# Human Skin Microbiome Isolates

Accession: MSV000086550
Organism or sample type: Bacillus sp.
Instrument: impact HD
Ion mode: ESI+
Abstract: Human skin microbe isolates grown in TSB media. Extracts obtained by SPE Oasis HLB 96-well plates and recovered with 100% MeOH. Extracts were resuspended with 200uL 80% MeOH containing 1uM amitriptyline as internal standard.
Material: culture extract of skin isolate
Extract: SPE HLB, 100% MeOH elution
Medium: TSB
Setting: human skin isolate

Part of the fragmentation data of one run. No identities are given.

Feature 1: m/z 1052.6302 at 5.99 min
199.163  1
227.158  2
245.172  2
328.185  1
342.196  2
370.252  2
441.262  3
479.306  2
483.339  1
586.387  2
596.431  1
685.452  2
686.449  2
691.460  1
710.448  2
711.461  1
729.411  1
730.421  2
1030.656  3
1031.658  3
1032.662  1
1034.617  9
1035.622  5
1036.641  1
1048.569  1
1048.622  1
1049.588  1
1050.684  1
1052.632  100

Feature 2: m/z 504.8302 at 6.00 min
86.070  22
102.031  8
195.156  11
199.163  12
201.106  15
227.161  24
228.162  4
245.172  5
253.211  4
324.209  8
328.183  7
342.209  12
389.234  11
391.312  6
437.297  4
441.273  5
441.301  5
442.274  4
455.289  4
459.321  10
485.310  6
501.374  52
502.376  100
503.310  89

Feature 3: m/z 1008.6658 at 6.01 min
86.069  14
199.164  19
201.106  11
227.160  34
229.103  19
245.171  16
324.207  35
326.234  11
328.177  29
342.216  26
360.205  15
395.258  14
423.256  8
437.296  26
438.299  9
441.266  53
442.269  13
455.305  39
456.309  12
459.277  10
526.357  10
550.384  18
554.353  19
568.394  34
569.396  10
572.365  11
649.448  8
667.458  21
683.422  12
685.451  100
686.453  45
895.581  17
896.582  9
980.673  9
990.654  14
1008.666  88

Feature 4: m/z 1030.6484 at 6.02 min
707.433  1
786.470  1
1030.648  100

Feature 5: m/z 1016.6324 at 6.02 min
201.103  1
443.099  1
455.303  1
473.293  1
665.416  2
681.466  2
685.452  2
699.465  2
909.600  2
1016.633  100

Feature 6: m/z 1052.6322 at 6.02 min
370.253  5
441.274  4
442.270  2
483.336  4
508.343  2
578.421  2
685.439  3
703.414  8
1034.619  6
1035.635  5
1048.679  3
1049.612  3
1052.630  100

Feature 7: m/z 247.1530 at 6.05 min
70.037  6
107.036  9
120.058  15
124.064  100
125.066  5
148.065  30
154.052  12
166.101  5

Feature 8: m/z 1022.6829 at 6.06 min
86.069  20
199.164  13
227.160  38
229.104  17
245.172  14
324.205  13
328.179  18
338.224  27
342.195  31
356.234  11
360.206  14
437.293  11
441.267  34
451.310  15
455.285  31
456.286  9
469.323  19
554.350  11
564.400  11
568.394  18
582.411  28
583.417  10
586.378  10
663.472  10
681.481  25
683.424  10
685.449  82
686.454  32
699.469  43
700.474  17
796.506  11
909.595  29
910.600  15
1004.667  14
1005.682  12
1022.681  100

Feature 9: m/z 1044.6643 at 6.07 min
201.107  1
228.165  1
356.272  1
441.263  1
459.219  1
469.345  1
582.446  1
685.447  1
686.455  1
688.458  1
689.396  1
931.570  1
1041.627  1
1042.643  1
1044.666  100

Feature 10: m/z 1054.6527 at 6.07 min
86.068  5
201.108  7
217.121  6
227.159  16
229.103  10
245.119  9
245.173  9
247.060  6
328.180  14
342.194  6
346.135  7
352.240  22
370.248  17
441.263  15
459.223  26
460.226  7
465.329  13
483.340  15
572.314  11
596.425  11
614.384  11
685.397  8
685.440  7
686.402  7
695.502  9
703.407  68
704.408  20
705.409  13
729.410  7
941.563  9
1034.621  7
1036.638  9
1037.648  7
1044.664  8
1052.630  100
1054.649  61

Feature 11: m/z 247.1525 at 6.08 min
83.035  5
103.034  5
107.035  6
120.057  17
124.064  100
126.058  5
148.064  26
154.054  9
165.093  6

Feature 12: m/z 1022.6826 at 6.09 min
86.069  15
199.163  13
201.106  10
227.161  30
229.103  13
245.173  12
328.177  22
338.223  26
342.194  15
356.236  18
360.204  12
395.258  9
441.266  47
442.268  11
451.312  23
455.283  8
459.277  9
469.323  32
470.327  8
554.353  17
564.399  14
572.363  10
582.410  31
583.413  12
667.438  10
681.480  15
685.451  100
686.454  43
687.456  9
697.440  13
796.511  8
909.596  14
994.688  8
1004.669  13
1005.674  8
1022.683  93

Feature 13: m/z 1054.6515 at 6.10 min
217.123  12
227.161  15
229.105  11
245.118  26
328.175  15
342.194  10
352.239  28
353.243  10
360.147  12
370.251  27
441.264  19
459.220  42
459.276  10
460.224  13
465.330  19
483.283  10
483.344  23
501.293  12
572.312  19
590.323  16
596.376  15
596.422  18
614.387  21
685.397  14
703.407  100
704.407  43
705.410  11
711.443  11
941.572  10
1036.642  14
1037.657  12
1044.671  51
1045.669  48
1046.650  10
1052.636  91
1054.651  91

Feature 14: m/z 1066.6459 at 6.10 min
684.503  1
724.453  2
729.422  1
730.416  1
968.654  1
1044.661  4
1045.667  3
1046.660  2
1048.632  7
1049.655  3
1050.638  1
1062.615  3
1062.680  2
1063.622  2
1063.712  1
1064.614  1
1064.695  1
1066.648  100

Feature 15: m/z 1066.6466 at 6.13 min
724.460  3
725.463  1
822.492  1
1030.623  1
1032.643  1
1044.667  6
1045.668  5
1046.661  1
1048.627  7
1049.633  3
1050.640  2
1062.652  3
1063.542  1
1063.637  2
1064.626  1
1066.646  100

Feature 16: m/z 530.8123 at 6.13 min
86.070  12
260.113  4
269.121  4
359.715  5
362.196  19
362.699  7
372.724  27
373.226  18
381.736  7
408.716  27
409.220  19
417.727  13
439.710  10
465.766  5
474.268  54
474.770  48
475.269  15
495.311  5
510.266  5
522.308  5
530.813  100

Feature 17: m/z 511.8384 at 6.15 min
72.052  12
84.016  16
86.069  100
102.029  29
130.028  31
135.094  12
183.093  10
185.146  18
199.163  82
201.107  74
209.174  60
210.178  10
213.145  17
215.087  16
227.160  90
228.163  19
229.103  57
245.174  26
256.250  36
267.227  10
283.252  22
310.228  32
328.177  55
328.241  11
329.180  12
338.224  76
339.224  22
342.192  44
356.237  38
395.263  11
441.266  37
441.331  11
442.268  13
451.315  20
455.286  14
469.324  19

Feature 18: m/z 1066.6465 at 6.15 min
685.443  2
724.450  2
725.483  1
729.425  1
1044.666  4
1045.660  4
1048.633  6
1049.652  4
1062.638  2
1063.642  2
1066.644  100

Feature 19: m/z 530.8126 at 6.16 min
86.069  12
121.079  5
209.173  6
360.231  5
362.190  16
362.695  11
363.198  6
372.726  31
373.229  14
381.729  7
408.721  38
409.222  17
409.719  8
410.226  5
418.236  5
425.233  5
465.269  6
465.764  7
474.270  60
474.414  6
474.774  49
475.268  13
475.765  5
510.271  5
530.812  100

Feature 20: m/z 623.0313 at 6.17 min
269.923  5
287.937  4
289.934  7
290.917  4
291.927  4
329.948  4
331.944  12
333.940  4
351.950  9
352.936  4
353.946  4
373.956  4
393.964  21
395.959  4
411.976  4
413.971  17
415.966  13
455.983  20
457.977  7
475.991  21
477.986  40
478.984  4
540.004  100
541.008  9
558.015  30
623.031  88

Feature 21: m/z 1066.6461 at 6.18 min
289.141  1
684.468  1
724.467  2
725.470  1
729.412  1
822.458  1
1030.621  1
1044.659  4
1045.659  2
1046.676  1
1048.630  7
1049.638  5
1050.638  2
1062.663  1
1063.601  1
1063.662  1
1066.645  100

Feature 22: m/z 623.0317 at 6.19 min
125.968  5
269.924  6
287.937  5
289.933  8
290.916  5
291.927  5
311.937  4
329.949  5
331.944  16
333.938  6
351.952  10
352.937  3
353.948  5
373.957  5
393.963  24
395.960  5
411.977  3
413.970  16
415.966  16
455.983  22
457.978  6
475.989  25
477.985  39
478.983  4
540.004  100
541.008  11
558.015  36
623.032  79

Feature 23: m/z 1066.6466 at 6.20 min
684.469  1
706.454  1
724.462  3
725.455  1
729.424  1
750.483  1
822.456  1
1044.668  5
1045.662  4
1046.679  1
1048.632  6
1049.636  4
1050.638  1
1058.677  2
1059.690  1
1062.645  1
1062.695  3
1063.639  1
1066.644  100

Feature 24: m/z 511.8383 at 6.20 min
85.076  8
86.068  26
102.032  21
130.026  21
181.064  11
183.096  8
184.097  9
185.147  17
197.062  9
199.163  51
201.107  58
209.175  16
227.158  47
228.163  8
229.101  22
245.172  8
256.249  100
257.255  11
283.251  81
284.258  16
310.225  12
311.289  8
328.176  33
338.226  40
339.228  9
342.195  11
356.235  30
395.260  13
441.269  13
451.308  9
469.332  10
509.188  9
509.263  16
509.338  9

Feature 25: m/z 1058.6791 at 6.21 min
707.436  1
1044.665  1
1058.679  100

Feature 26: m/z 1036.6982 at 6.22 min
86.069  11
199.164  11
201.107  8
227.160  25
229.103  11
245.172  11
326.235  7
328.178  20
342.194  15
352.240  23
360.205  10
370.251  17
441.266  40
442.269  9
455.282  10
459.276  8
465.328  20
483.340  29
484.343  7
554.354  16
572.364  9
578.415  13
596.426  28
597.430  9
667.439  9
685.451  100
686.453  38
687.457  8
695.497  15
711.456  10
923.612  14
924.615  8
1008.702  8
1018.686  12
1019.689  8
1036.698  92

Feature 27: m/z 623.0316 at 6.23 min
269.925  5
287.936  5
289.932  7
290.916  4
291.928  4
329.949  5
331.945  13
351.950  9
353.946  4
391.969  4
393.963  22
413.970  16
415.966  12
455.982  18
457.978  5
475.991  23
477.985  38
540.003  100
541.006  10
558.014  32
623.031  86

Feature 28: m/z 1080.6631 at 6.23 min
352.245  1
729.406  1
738.475  3
982.655  1
1058.677  4
1059.704  2
1060.678  2
1062.652  6
1063.654  3
1064.638  1
1076.648  3
1077.654  2
1080.661  100

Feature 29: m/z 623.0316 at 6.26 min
269.925  5
287.936  4
289.932  7
290.916  4
291.926  4
329.948  4
331.945  11
333.939  5
351.951  10
353.948  4
373.958  4
393.963  24
413.970  15
415.966  13
455.983  19
457.978  6
475.990  25
477.985  39
478.986  4
540.003  100
541.006  10
558.015  35
623.031  89

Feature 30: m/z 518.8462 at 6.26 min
84.017  30
86.070  72
87.072  12
102.030  32
130.027  28
132.078  14
185.146  12
199.163  100
200.165  15
201.107  60
202.110  17
205.176  14
213.145  19
215.087  16
223.191  38
227.162  90
228.164  15
229.105  39
240.220  14
245.173  20
267.230  11
296.185  13
324.242  29
328.177  65
329.179  13
342.194  33
343.194  14
352.241  63
370.252  38
371.257  15
395.262  27
413.272  12
441.266  75
459.282  13
465.328  18
483.341  24

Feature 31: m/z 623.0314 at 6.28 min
125.968  4
287.937  5
289.932  8
290.917  5
291.929  4
331.943  14
351.951  7
353.948  5
373.959  4
393.964  25
395.959  4
413.969  15
415.966  16
455.983  20
457.978  6
475.990  25
477.985  41
478.981  5
540.003  100
541.007  9
558.015  34
623.032  84

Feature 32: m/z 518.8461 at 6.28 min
72.051  16
84.017  29
86.069  100
102.029  34
109.077  13
123.093  14
130.028  34
132.079  19
183.093  27
185.147  16
199.163  100
200.167  19
201.106  74
205.177  14
213.144  17
215.088  13
223.191  34
227.160  97
228.164  14
229.104  75
245.172  39
296.185  13
324.243  24
326.231  13
328.177  76
342.194  44
343.195  14
352.238  62
353.238  19
360.207  14
370.248  52
395.255  24
441.266  48
442.269  22
465.327  18
483.339  22

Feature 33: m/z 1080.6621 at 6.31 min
729.409  2
738.486  3
1058.673  3
1059.682  2
1060.713  1
1062.653  5
1063.658  4
1064.659  1
1076.668  1
1077.649  2
1080.664  100

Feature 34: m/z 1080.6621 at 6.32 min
441.257  1
685.445  1
698.486  1
729.413  1
738.483  2
739.472  1
836.486  1
982.640  1
983.689  1
1036.679  1
1058.679  3
1059.691  3
1060.689  1
1062.645  6
1063.657  3
1064.679  1
1066.640  1
1076.651  2
1077.666  1
1080.662  100

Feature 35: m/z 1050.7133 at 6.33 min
86.069  11
199.163  15
227.161  23
229.103  12
342.193  26
352.241  17
360.204  14
370.251  14
409.273  9
455.282  48
456.286  12
465.329  20
466.334  9
473.292  12
483.339  23
568.369  16
578.415  15
586.381  14
596.426  31
597.429  15
681.453  9
699.467  100
700.469  36
701.473  12
709.509  14
711.454  10
824.540  10
937.629  24
938.630  11
1032.708  9
1044.666  23
1045.669  14
1046.670  97
1047.674  49
1048.676  13
1050.713  75

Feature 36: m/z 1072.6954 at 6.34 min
1044.674  1
1058.683  5
1059.681  2
1060.684  1
1066.650  1
1068.656  1
1069.672  1
1072.696  100

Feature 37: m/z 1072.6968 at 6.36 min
721.456  1
959.604  1
1044.663  1
1058.680  3
1059.683  2
1060.691  1
1068.654  1
1072.696  100

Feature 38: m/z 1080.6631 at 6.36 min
698.484  1
729.425  1
738.478  2
739.484  1
1044.638  1
1058.679  6
1059.687  5
1060.683  2
1062.639  5
1063.651  3
1072.689  5
1073.692  3
1074.712  1
1075.766  1
1076.706  4
1077.647  1
1077.718  1
1080.662  100

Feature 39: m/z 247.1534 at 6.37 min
83.032  6
107.035  9
120.056  5
124.064  100
125.069  5
148.066  39
154.054  8
165.092  11

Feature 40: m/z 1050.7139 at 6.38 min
86.069  15
199.163  14
227.160  34
229.105  14
245.171  12
340.248  11
342.193  38
352.241  26
360.206  13
370.253  15
409.275  11
437.272  8
455.282  48
456.287  13
465.329  20
473.292  13
483.341  32
568.371  20
578.414  17
586.379  15
596.429  34
597.429  10
685.451  8
699.467  100
700.470  32
701.472  9
709.513  17
711.455  12
824.539  11
937.629  19
938.635  11
1022.716  9
1032.706  12
1046.672  19
1047.668  11
1050.712  86
